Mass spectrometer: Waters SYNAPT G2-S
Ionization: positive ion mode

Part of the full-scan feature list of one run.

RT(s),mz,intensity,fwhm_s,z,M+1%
1270,242.883,3.9e2,64,-,-
1270,348.073,3.5e2,36,-,-
1270,461.772,3.4e2,23,-,-
1270,409.793,3.1e2,64,-,-
1270,264.902,2.7e2,28,-,-
1270,319.818,2.7e2,44,-,-
1274,309.863,9.4e2,80,-,-
1274,282.903,7.6e2,196,-,-
1274,360.884,7.5e2,72,-,-
1274,552.745,3.6e2,56,-,-
1274,170.928,3.4e2,48,-,-
1274,238.887,3.3e2,76,-,-
1274,354.872,3.3e2,36,-,-
1274,422.853,3.1e2,72,-,-
1274,251.870,2.9e2,40,-,-
1274,269.906,2.5e2,20,-,-
1274,293.877,2.5e2,31,-,-
1279,379.824,8.4e2,59,-,-
1279,318.864,8.2e2,48,-,-
1279,309.868,8.0e2,43,-,-
1279,286.885,4.4e2,81,-,-
1279,375.809,4.3e2,44,-,-
1279,355.801,3.8e2,87,-,-
1279,507.780,3.3e2,41,-,-
1279,434.746,2.6e2,28,-,-
1279,489.765,2.6e2,31,-,-
1279,234.930,2.6e2,25,-,-
1279,383.846,2.5e2,36,-,-
1279,468.795,2.3e2,28,-,-
1282,257.146,7.0e2,77,-,-
1282,309.855,6.4e2,43,-,-
1282,269.876,6.2e2,89,-,-
1282,412.797,4.2e2,33,-,-
1282,173.931,4.0e2,36,-,-
1282,386.842,3.7e2,51,-,-
1282,246.891,3.4e2,20,-,-
1282,393.820,3.2e2,48,-,-
1282,280.831,2.0e2,23,-,-
1287,314.877,5.8e2,163,-,-
1287,401.794,4.3e2,41,-,-
1287,347.845,4.1e2,20,-,-
1287,254.900,4.0e2,84,-,-
1287,362.928,3.7e2,36,-,-
1287,507.746,3.6e2,76,-,-
1287,410.812,3.0e2,64,-,-
1290,325.839,6.3e2,112,-,-
1290,270.916,4.5e2,44,-,-
1290,198.903,4.3e2,76,-,-
1290,424.892,3.9e2,63,-,-
1290,331.849,3.5e2,41,-,-
1290,416.780,2.1e2,33,-,-
1295,414.270,7.2e2,51,-,-
1295,352.830,5.4e2,104,-,-
1295,363.820,3.4e2,23,-,-
1295,302.820,3.4e2,69,-,-
1295,554.738,3.2e2,31,-,-
1295,386.807,2.8e2,36,-,-
1295,346.849,2.7e2,31,-,-
1298,275.889,8.9e2,132,-,-
1298,267.871,6.3e2,31,-,-
1298,340.845,5.5e2,69,-,-
1298,392.809,4.8e2,28,-,-
1298,387.834,4.8e2,176,-,-
1298,330.841,4.7e2,36,-,-
1298,389.816,4.3e2,56,-,-
1298,260.883,4.2e2,40,-,-
1298,225.913,4.1e2,68,-,-
1298,395.793,3.8e2,168,-,-
1298,378.836,3.6e2,20,-,-
1298,453.791,3.5e2,20,-,-
1298,288.871,2.4e2,20,-,-
1302,369.831,1.2e3,109,-,-
1302,392.820,7.5e2,56,-,-
1302,280.869,6.3e2,51,-,-
1302,220.866,6.0e2,25,-,-
1302,331.843,5.9e2,31,-,-
1302,181.932,4.1e2,76,-,-
1302,268.885,3.9e2,61,-,-
1302,461.765,3.6e2,43,-,-
1302,315.862,3.5e2,25,-,-
1302,194.907,3.1e2,53,-,-
1302,100.957,2.6e2,28,-,-
1302,185.882,2.5e2,36,-,-
1307,334.822,8.3e2,168,-,-
1307,295.871,7.1e2,63,-,-
1307,348.069,5.3e2,76,-,-
1307,469.791,5.1e2,48,-,-
1307,403.809,4.9e2,56,-,-
1307,217.893,4.7e2,53,-,-
1307,332.837,4.0e2,33,-,-
1307,281.099,3.6e2,23,-,-
1307,426.789,2.3e2,23,-,-
1310,239.877,7.6e2,40,-,-
1310,264.899,5.1e2,12,-,-
1310,419.776,4.8e2,49,-,-
1310,192.940,4.6e2,28,-,-
1310,270.902,4.2e2,100,-,-
1310,357.807,4.2e2,36,-,-
1310,227.886,3.9e2,43,-,-
1310,439.798,3.7e2,44,-,-
